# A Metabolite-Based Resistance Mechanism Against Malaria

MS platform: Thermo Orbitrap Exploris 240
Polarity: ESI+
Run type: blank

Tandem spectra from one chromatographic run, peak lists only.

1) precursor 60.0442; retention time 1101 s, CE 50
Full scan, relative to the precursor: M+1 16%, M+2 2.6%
42.0338 : 2
43.0178 : 36
60.0443 : 100

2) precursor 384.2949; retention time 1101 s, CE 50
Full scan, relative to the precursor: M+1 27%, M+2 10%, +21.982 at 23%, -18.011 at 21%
124.7202 : 93
184.2296 : 100
264.9557 : 86

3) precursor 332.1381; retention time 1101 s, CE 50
58.0650 : 40
91.0541 : 100
240.2685 : 26

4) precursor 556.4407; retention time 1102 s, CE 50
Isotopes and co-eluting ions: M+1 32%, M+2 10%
77.4412 : 68
89.0599 : 78
91.6832 : 85
95.0277 : 94
156.3842 : 70
269.8011 : 100
271.4659 : 63
273.4680 : 69
440.6417 : 75

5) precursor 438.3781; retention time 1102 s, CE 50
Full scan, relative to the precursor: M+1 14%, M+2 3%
50.9836 : 56
89.0598 : 100
133.0865 : 70
200.1294 : 58

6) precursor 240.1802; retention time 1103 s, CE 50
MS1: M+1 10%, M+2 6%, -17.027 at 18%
50.5642 : 65
77.9579 : 70
116.2715 : 69
174.8302 : 100

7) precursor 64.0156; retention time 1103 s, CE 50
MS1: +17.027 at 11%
41.2323 : 80
43.2209 : 100
43.4902 : 88
44.4765 : 84
45.1788 : 83
45.4743 : 82
53.8182 : 86
55.9982 : 95
60.1836 : 85
60.5384 : 82

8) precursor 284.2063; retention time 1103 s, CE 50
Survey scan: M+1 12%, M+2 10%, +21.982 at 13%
54.6823 : 95
68.5279 : 86
71.5897 : 100
82.8114 : 84
93.4802 : 83
94.4948 : 98
94.5957 : 81
127.2272 : 80
223.5155 : 85
226.6640 : 83

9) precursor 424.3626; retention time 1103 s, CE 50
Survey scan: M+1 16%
57.2344 : 88
60.3816 : 79
70.1523 : 82
105.4801 : 83
109.3401 : 100
277.3306 : 87
311.6850 : 92

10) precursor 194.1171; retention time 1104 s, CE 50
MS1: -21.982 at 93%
58.0651 : 26
107.0488 : 28
135.0437 : 100
194.1178 : 47

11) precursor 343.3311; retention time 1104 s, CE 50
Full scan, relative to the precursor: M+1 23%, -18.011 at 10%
59.5683 : 83
66.4356 : 100
75.3238 : 84
84.5816 : 85
87.3955 : 86
90.8522 : 93
95.5175 : 81
135.4616 : 93
161.0471 : 87
205.0253 : 85

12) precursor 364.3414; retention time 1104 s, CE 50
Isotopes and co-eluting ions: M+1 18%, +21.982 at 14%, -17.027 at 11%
64.4413 : 77
67.2826 : 71
156.1581 : 100

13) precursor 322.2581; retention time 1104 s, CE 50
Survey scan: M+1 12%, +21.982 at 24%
127.0342 : 100
152.8291 : 85
162.1567 : 85
262.9626 : 89

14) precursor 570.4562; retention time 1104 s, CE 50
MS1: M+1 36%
65.3079 : 74
69.6993 : 100
90.7396 : 84
95.3043 : 75
107.8393 : 91
112.6530 : 75
133.3722 : 86
140.6925 : 82
179.4279 : 80
206.9420 : 84

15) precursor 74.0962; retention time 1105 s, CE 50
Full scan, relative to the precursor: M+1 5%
46.0651 : 11
74.0964 : 100

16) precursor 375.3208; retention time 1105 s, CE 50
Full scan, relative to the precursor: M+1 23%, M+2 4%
52.5080 : 74
54.8164 : 82
56.3909 : 71
63.1141 : 73
67.0729 : 100
86.6277 : 83
134.0879 : 75
278.9020 : 87

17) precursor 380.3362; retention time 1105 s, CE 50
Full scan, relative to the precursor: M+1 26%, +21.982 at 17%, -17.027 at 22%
66.9429 : 100
125.1613 : 73
200.2193 : 79
259.1804 : 74

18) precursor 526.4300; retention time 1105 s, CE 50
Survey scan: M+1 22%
89.0599 : 100
133.0854 : 76
342.6528 : 61
375.4018 : 59
422.2118 : 61
523.0214 : 60

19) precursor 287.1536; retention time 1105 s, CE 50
58.9062 : 27
81.0701 : 27
97.0049 : 57
177.0681 : 72
180.0812 : 100

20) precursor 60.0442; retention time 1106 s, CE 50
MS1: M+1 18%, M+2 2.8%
42.0338 : 1
43.0178 : 36
60.0443 : 100

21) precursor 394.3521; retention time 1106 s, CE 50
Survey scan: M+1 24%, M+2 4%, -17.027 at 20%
50.4215 : 84
54.2721 : 88
84.3752 : 86
94.5081 : 83
109.1318 : 100
222.3222 : 93
245.3422 : 87

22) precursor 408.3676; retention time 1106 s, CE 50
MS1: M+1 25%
76.8729 : 100
99.0022 : 94
146.9766 : 88
358.0387 : 94

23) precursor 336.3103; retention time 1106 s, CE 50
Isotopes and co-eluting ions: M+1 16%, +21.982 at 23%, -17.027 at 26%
56.9773 : 81
63.2375 : 78
73.3023 : 85
76.9255 : 73
284.2174 : 100

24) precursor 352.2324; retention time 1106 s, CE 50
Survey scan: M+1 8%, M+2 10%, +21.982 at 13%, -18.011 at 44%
340.9456 : 100

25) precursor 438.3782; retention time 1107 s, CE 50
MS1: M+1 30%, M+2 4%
89.0599 : 100
152.6595 : 47
278.2969 : 44
391.1131 : 47

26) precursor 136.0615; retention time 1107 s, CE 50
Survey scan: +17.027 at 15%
90.4063 : 12
136.0617 : 100

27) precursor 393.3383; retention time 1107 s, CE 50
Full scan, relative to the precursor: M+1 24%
127.9813 : 32
264.8463 : 30
310.0797 : 30
322.2534 : 100
342.7536 : 33

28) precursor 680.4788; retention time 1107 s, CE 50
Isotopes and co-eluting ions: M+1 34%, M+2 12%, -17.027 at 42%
96.5158 : 71
280.3466 : 63
483.3658 : 100
623.9622 : 67

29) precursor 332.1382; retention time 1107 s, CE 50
58.0650 : 40
91.0541 : 100
240.2682 : 27

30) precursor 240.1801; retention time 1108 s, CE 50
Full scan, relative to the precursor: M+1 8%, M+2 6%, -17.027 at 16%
86.7401 : 100
86.7772 : 88
94.9486 : 82

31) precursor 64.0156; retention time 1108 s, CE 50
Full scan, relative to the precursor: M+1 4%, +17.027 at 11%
41.6770 : 100

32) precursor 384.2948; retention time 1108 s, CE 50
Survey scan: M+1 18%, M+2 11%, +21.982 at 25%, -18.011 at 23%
55.2156 : 100
62.7838 : 96
88.2543 : 96
90.9441 : 93
160.4798 : 96

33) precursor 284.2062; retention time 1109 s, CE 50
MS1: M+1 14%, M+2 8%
71.1199 : 81
99.8801 : 93
109.4324 : 100
178.4276 : 88
277.7424 : 99

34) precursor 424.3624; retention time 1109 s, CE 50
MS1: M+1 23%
53.8673 : 94
60.2906 : 87
80.2412 : 100
88.6095 : 86
89.0595 : 96
130.3550 : 90
192.1808 : 82
290.6117 : 94
412.2576 : 96

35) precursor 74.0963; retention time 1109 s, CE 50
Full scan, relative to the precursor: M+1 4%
46.0651 : 11
74.0964 : 100

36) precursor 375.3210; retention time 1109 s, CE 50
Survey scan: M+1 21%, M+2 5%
52.9254 : 88
87.5639 : 80
94.4487 : 74
95.6118 : 85
106.0948 : 83
169.0711 : 100

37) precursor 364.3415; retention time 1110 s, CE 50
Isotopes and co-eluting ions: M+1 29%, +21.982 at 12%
68.9657 : 99
102.9697 : 96
137.0361 : 92
189.7720 : 100

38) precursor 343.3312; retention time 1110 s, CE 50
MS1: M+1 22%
59.1861 : 100
59.9515 : 93
60.2367 : 90
76.8205 : 90
89.5622 : 82
112.3767 : 85
200.1321 : 88
317.5781 : 91

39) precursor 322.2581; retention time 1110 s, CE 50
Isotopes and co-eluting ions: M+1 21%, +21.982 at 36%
60.5209 : 86
61.4122 : 100
69.2565 : 96
77.9965 : 86
126.5340 : 90
142.6521 : 87
208.1945 : 88
237.4428 : 93
255.2643 : 91

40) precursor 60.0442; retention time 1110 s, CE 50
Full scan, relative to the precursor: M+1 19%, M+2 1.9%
42.0337 : 2
43.0178 : 37
60.0443 : 100

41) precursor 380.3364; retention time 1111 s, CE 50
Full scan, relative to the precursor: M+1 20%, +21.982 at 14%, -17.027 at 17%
65.4306 : 100
74.6932 : 97

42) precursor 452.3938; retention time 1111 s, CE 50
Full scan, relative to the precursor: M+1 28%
64.0452 : 100
92.8765 : 88
405.0025 : 82
405.2762 : 80

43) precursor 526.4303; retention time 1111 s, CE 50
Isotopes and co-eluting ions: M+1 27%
82.1756 : 80
89.0600 : 100
108.9948 : 85
116.1662 : 80
139.7745 : 93
352.5546 : 83

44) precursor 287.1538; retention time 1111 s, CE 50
97.0048 : 63
99.0800 : 40
177.0677 : 100
180.0814 : 72
181.0885 : 36

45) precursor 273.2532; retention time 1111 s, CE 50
69.2759 : 34
84.7795 : 39
110.5928 : 41
110.7974 : 37
167.0724 : 91
180.0809 : 100

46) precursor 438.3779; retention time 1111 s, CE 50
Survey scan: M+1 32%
56.0332 : 66
56.0749 : 61
89.0601 : 100
129.6098 : 61

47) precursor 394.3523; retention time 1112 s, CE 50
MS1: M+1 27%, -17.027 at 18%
50.8163 : 85
52.6410 : 92
78.6488 : 81
105.9589 : 85
134.0973 : 93
139.4263 : 100
201.6367 : 95

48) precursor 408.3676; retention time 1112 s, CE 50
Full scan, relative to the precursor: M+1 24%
74.0805 : 100
80.8147 : 96

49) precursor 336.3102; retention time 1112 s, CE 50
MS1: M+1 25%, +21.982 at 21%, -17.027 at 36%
64.0130 : 90
90.9007 : 98
101.0430 : 90
292.7579 : 100

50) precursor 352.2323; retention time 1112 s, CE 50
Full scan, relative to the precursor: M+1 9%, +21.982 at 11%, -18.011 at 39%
92.9152 : 88
219.6017 : 100
325.3832 : 97

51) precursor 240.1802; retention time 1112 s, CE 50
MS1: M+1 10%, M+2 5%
54.0932 : 89
89.0594 : 100
96.9915 : 85
211.5669 : 89

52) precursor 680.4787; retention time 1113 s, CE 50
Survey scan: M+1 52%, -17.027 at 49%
126.4691 : 76
305.1068 : 80
346.2569 : 100
677.2057 : 81

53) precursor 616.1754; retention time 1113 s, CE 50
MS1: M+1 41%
71.9431 : 29
497.1408 : 59
498.1500 : 79
557.1650 : 91
616.1788 : 100

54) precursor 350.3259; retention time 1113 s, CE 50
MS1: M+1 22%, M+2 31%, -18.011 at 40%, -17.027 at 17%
51.2675 : 82
59.2742 : 91
75.8160 : 94
110.1555 : 97
217.5948 : 92
282.0159 : 100
290.6885 : 99

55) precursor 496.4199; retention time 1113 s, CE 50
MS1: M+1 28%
83.3825 : 68
89.0599 : 100
101.5411 : 70

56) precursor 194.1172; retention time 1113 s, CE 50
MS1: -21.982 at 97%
58.0650 : 34
91.8758 : 17
135.0432 : 100
141.9721 : 18
194.1180 : 70

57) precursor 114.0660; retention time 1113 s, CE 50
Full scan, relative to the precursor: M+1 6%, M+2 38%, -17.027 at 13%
44.0494 : 94
61.0849 : 12
72.0807 : 26
86.0602 : 16
114.0661 : 100

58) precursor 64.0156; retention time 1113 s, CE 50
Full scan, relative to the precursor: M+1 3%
49.8135 : 100
52.8669 : 100

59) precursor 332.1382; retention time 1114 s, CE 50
58.0651 : 37
91.0541 : 100
240.2685 : 25

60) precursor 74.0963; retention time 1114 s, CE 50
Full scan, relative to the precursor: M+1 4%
46.0651 : 11
74.0964 : 100

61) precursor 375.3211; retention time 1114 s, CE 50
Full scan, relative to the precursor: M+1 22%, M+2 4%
68.6408 : 97
82.0719 : 90
116.7318 : 89
120.3781 : 92
320.7941 : 100

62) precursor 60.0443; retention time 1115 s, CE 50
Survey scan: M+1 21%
42.0337 : 1
43.0178 : 36
60.0443 : 100

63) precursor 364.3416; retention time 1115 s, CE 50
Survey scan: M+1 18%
76.9414 : 92
79.1998 : 100
80.2187 : 100
131.8827 : 89

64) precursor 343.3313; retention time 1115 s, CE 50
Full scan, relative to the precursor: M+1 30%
58.5625 : 83
64.2640 : 88
85.8020 : 91
113.6863 : 87
115.3709 : 100
122.1535 : 98
141.7643 : 79
216.8113 : 95

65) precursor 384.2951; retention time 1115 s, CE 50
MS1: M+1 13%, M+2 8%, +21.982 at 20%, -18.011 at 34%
59.0490 : 100
136.0815 : 90
154.1049 : 89
183.1545 : 83
335.2550 : 100

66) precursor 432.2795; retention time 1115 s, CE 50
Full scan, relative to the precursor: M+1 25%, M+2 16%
68.8606 : 94
76.8355 : 100
109.1177 : 99
173.3616 : 97

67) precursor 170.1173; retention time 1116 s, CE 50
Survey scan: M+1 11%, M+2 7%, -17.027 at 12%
90.6063 : 100

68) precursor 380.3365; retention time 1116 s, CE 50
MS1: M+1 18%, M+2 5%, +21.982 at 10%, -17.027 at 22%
67.9835 : 93
130.0890 : 87
137.8735 : 92
184.2032 : 100
372.6948 : 100

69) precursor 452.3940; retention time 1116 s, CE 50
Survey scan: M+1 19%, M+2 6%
50.9465 : 86
51.7779 : 96
68.2710 : 100
76.6188 : 88
107.5841 : 99
147.2214 : 90

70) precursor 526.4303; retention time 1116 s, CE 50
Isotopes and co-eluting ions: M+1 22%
89.0600 : 100
89.3592 : 60
100.5753 : 49

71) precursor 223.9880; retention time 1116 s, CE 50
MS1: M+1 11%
54.3305 : 67
68.8531 : 100
126.9998 : 76
215.4724 : 67
218.3591 : 92

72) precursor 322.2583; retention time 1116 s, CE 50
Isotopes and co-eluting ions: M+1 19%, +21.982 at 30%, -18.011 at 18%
94.6459 : 100
260.9279 : 82

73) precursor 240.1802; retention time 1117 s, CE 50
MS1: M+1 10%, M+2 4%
81.5206 : 77
94.4243 : 80
111.4049 : 100
134.6658 : 92
136.6417 : 74
190.1282 : 69
199.4830 : 84

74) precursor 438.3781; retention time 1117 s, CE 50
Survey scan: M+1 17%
61.9584 : 70
62.8348 : 86
83.0780 : 72
89.0601 : 100
96.4939 : 79
102.1637 : 77
219.2996 : 69

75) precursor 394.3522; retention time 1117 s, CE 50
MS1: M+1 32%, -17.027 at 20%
96.2456 : 77
323.2563 : 100
394.3498 : 80

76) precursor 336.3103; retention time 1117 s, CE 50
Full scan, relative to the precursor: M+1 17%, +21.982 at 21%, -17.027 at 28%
61.2010 : 95
113.6266 : 89
154.3976 : 100
205.2197 : 93
210.3851 : 78

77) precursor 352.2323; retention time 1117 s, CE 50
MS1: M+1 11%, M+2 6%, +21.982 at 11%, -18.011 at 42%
52.4511 : 93
101.9103 : 81
125.7141 : 100
180.6371 : 88

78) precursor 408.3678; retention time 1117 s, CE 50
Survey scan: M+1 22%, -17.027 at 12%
65.0407 : 88
85.2135 : 86
94.6051 : 100
135.0663 : 98
225.4973 : 92
290.1490 : 100

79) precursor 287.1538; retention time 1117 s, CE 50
81.0699 : 22
97.0052 : 41
177.0678 : 84
180.0804 : 100
181.0881 : 36

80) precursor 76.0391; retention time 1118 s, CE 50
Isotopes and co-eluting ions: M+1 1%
58.7535 : 21
76.0392 : 100

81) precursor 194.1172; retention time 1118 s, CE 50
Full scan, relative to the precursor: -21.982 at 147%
58.0651 : 42
107.0492 : 32
135.0442 : 100
194.1176 : 61

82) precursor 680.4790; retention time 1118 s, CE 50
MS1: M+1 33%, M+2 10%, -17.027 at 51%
126.5819 : 83
160.7700 : 87
228.4233 : 100
395.2786 : 82
476.5885 : 87

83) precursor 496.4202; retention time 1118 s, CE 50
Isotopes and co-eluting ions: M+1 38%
54.8545 : 73
65.9274 : 72
89.0599 : 100
91.0672 : 76
102.4535 : 73
228.4157 : 79

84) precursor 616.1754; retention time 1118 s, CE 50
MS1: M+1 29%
66.9586 : 33
100.1104 : 25
101.8855 : 27
177.7939 : 28
254.2492 : 27
346.7855 : 27
497.1442 : 54
498.1523 : 44
557.1629 : 60
616.1761 : 100

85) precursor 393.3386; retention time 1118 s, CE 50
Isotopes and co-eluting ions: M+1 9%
52.2046 : 18
84.1257 : 20
98.3703 : 21
108.5411 : 20
251.1675 : 28
322.2532 : 100
376.3336 : 23

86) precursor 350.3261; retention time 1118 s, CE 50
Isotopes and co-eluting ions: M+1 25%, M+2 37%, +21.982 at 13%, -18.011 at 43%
61.8036 : 77
65.5947 : 82
71.2362 : 96
84.2284 : 82
90.6197 : 90
139.6383 : 95
233.7063 : 75
242.5970 : 86
243.1960 : 90
286.5814 : 100

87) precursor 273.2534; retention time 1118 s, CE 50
167.0728 : 41
180.0811 : 100
181.0899 : 33
234.0184 : 26

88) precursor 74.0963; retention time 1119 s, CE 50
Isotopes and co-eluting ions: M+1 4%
46.0651 : 11
74.0964 : 100

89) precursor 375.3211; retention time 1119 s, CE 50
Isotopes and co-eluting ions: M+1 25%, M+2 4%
89.8908 : 87
112.5725 : 95
363.1003 : 100
363.1650 : 91

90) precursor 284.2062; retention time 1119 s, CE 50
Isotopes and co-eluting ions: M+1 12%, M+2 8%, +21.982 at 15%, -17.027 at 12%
58.6990 : 100
90.0270 : 87
93.8677 : 88
95.2726 : 87
155.7151 : 95

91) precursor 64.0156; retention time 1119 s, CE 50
52.8140 : 100

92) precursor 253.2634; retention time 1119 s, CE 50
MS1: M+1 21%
96.0325 : 26
178.1233 : 26
192.9672 : 25
253.2646 : 100

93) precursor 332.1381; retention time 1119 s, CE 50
58.0650 : 43
91.0541 : 100
240.2684 : 25

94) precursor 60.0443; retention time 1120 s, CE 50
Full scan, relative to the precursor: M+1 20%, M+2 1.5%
42.0337 : 1
43.0178 : 33
60.0443 : 100

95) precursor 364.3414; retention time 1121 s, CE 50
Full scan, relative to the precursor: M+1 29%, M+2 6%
51.1436 : 89
58.1737 : 96
62.7343 : 81
122.6422 : 85
128.5604 : 100
159.4381 : 85
269.9597 : 100
302.3617 : 91
315.8354 : 98

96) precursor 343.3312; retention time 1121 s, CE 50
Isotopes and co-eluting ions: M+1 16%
88.6949 : 83
89.1545 : 100
94.7660 : 92
109.7065 : 79
140.4783 : 97
142.4533 : 94
187.4966 : 85
297.8622 : 95

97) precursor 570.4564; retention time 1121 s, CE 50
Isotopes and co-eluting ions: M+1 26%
358.9509 : 94
386.2370 : 100
393.3161 : 92
432.2360 : 93

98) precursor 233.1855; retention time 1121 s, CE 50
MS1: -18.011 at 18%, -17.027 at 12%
53.0357 : 63
60.1518 : 72
64.2202 : 67
91.2889 : 72
102.9518 : 69
119.1800 : 72
170.3331 : 70
183.6767 : 64
209.1784 : 100

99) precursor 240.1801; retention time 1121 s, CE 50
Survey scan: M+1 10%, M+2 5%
60.1263 : 83
81.3161 : 91
81.7917 : 85
89.0600 : 96
138.4564 : 84
141.6646 : 100
178.6832 : 79

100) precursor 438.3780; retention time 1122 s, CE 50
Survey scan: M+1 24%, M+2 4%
52.9148 : 100
61.8455 : 92
89.8225 : 94
94.6564 : 78
102.5520 : 94

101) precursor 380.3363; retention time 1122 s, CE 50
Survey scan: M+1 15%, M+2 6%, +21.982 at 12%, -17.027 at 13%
54.3416 : 67
55.0484 : 65
113.5281 : 65
152.5687 : 64
209.4472 : 76
228.4264 : 100
290.1265 : 82

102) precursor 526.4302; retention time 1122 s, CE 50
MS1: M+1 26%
79.9232 : 44
89.0597 : 100
97.3230 : 44
108.1610 : 48
125.4165 : 48
223.2386 : 50

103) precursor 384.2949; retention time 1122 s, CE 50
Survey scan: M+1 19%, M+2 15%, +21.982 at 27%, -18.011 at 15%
75.5606 : 80
94.5856 : 86
188.0195 : 100
236.0424 : 88
240.9560 : 89

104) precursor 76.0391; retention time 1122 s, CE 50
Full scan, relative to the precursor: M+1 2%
56.1149 : 16
76.0391 : 100

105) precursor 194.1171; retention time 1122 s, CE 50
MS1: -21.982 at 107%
58.0652 : 39
107.0498 : 30
135.0443 : 89
194.1167 : 100

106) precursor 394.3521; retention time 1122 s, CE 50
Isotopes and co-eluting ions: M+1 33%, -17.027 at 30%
65.5079 : 90
77.4552 : 90
132.8938 : 94
222.2012 : 82
242.6507 : 92
323.2588 : 100

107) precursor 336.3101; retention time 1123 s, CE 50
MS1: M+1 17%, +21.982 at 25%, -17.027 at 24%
60.0546 : 83
73.8326 : 82
118.4099 : 88
197.7041 : 100
298.8701 : 82
309.6732 : 82

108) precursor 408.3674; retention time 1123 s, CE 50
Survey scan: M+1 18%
64.6340 : 84
65.6413 : 82
95.3925 : 100
184.6191 : 85
186.0414 : 74

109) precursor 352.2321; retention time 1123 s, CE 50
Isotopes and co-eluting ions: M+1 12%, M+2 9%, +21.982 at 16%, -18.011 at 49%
90.8963 : 89
97.6017 : 84
277.2451 : 100
312.8434 : 88

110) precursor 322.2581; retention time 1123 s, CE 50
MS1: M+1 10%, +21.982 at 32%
61.0919 : 100
80.9651 : 88
143.9158 : 91

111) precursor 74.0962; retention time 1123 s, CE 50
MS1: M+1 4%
46.0650 : 10
74.0964 : 100

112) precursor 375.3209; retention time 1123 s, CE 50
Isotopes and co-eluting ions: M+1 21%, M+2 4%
71.0249 : 82
73.2925 : 95
102.3333 : 100
135.9319 : 86
167.9973 : 84

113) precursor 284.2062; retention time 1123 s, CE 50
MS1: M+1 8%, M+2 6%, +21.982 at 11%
68.6382 : 88
72.9384 : 100
78.4482 : 84
79.6470 : 84
89.0598 : 80

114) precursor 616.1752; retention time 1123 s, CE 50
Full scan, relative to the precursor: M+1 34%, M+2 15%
497.1425 : 78
498.1500 : 96
557.1641 : 92
616.1798 : 100

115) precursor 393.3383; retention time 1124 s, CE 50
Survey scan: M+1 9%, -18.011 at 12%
113.6035 : 23
123.0905 : 22
296.6191 : 24
322.2527 : 100

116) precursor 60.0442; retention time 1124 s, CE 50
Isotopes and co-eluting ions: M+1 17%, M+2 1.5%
42.0337 : 1
43.0178 : 35
60.0443 : 100

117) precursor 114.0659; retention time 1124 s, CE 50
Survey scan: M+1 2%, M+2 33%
40.0355 : 12
44.0494 : 88
68.0496 : 17
72.0808 : 24
114.0665 : 100

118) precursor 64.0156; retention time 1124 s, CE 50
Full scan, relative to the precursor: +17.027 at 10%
40.2203 : 88
41.4198 : 90
41.5576 : 85
41.7890 : 83
41.8193 : 90
44.7073 : 85
49.9584 : 100
55.4737 : 88
55.8228 : 84
61.5631 : 85
